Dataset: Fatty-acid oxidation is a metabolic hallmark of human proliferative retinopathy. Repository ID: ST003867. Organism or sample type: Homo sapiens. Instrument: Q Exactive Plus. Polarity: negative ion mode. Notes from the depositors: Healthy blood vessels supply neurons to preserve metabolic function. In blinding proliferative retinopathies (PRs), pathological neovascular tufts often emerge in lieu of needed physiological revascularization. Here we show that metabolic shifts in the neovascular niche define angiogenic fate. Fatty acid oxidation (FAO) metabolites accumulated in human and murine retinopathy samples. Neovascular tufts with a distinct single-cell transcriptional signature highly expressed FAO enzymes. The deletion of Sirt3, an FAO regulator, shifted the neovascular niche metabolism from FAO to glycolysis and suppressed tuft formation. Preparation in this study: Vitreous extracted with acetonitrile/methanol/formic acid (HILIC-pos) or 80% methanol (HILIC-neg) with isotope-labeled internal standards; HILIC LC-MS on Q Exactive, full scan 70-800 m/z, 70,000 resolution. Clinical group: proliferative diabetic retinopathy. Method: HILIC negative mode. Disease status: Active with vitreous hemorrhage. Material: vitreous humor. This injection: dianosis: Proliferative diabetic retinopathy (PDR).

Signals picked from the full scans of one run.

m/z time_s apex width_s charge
140.991 215 1.5e5 6 -
673.030 215 2.2e5 2 -
139.985 215 2.6e5 4 -
262.070 216 1.1e6 5 -
126.003 216 3.5e5 6 -
141.041 216 2.2e5 2 -
331.000 216 2.5e5 1 -
370.017 216 2.1e5 2 -
363.065 216 2.0e5 2 -
739.003 216 1.7e5 6 -
452.020 216 1.5e5 2 -
206.011 216 1.3e6 5 -
284.052 216 3.6e5 3 -
574.995 216 3.2e5 10 -
493.318 216 2.3e5 4 -
448.058 216 2.3e5 3 -
731.037 216 2.2e5 3 -
439.307 216 1.9e5 1 -
366.055 216 2.4e5 3 -
349.013 216 1.6e5 2 -
202.033 216 1.5e5 3 -
212.065 217 3.6e5 9 -
223.009 217 2.0e5 2 -
202.049 217 1.9e5 3 -
263.073 217 1.7e5 3 -
288.014 217 1.6e5 4 -
420.265 217 1.8e5 2 -
506.302 217 1.7e5 2 -
530.061 217 1.3e5 3 -
321.196 217 1.3e5 4 -
250.036 217 1.2e5 2 -
143.991 217 7.2e5 6 -
94.981 217 6.3e5 35 -
126.905 217 5.5e5 5 -
344.073 217 2.1e5 4 -
184.098 217 2.0e5 5 -
153.019 217 1.9e5 4 -
156.028 218 5.2e5 4 -
428.023 218 3.5e5 5 -
169.017 218 2.8e5 5 -
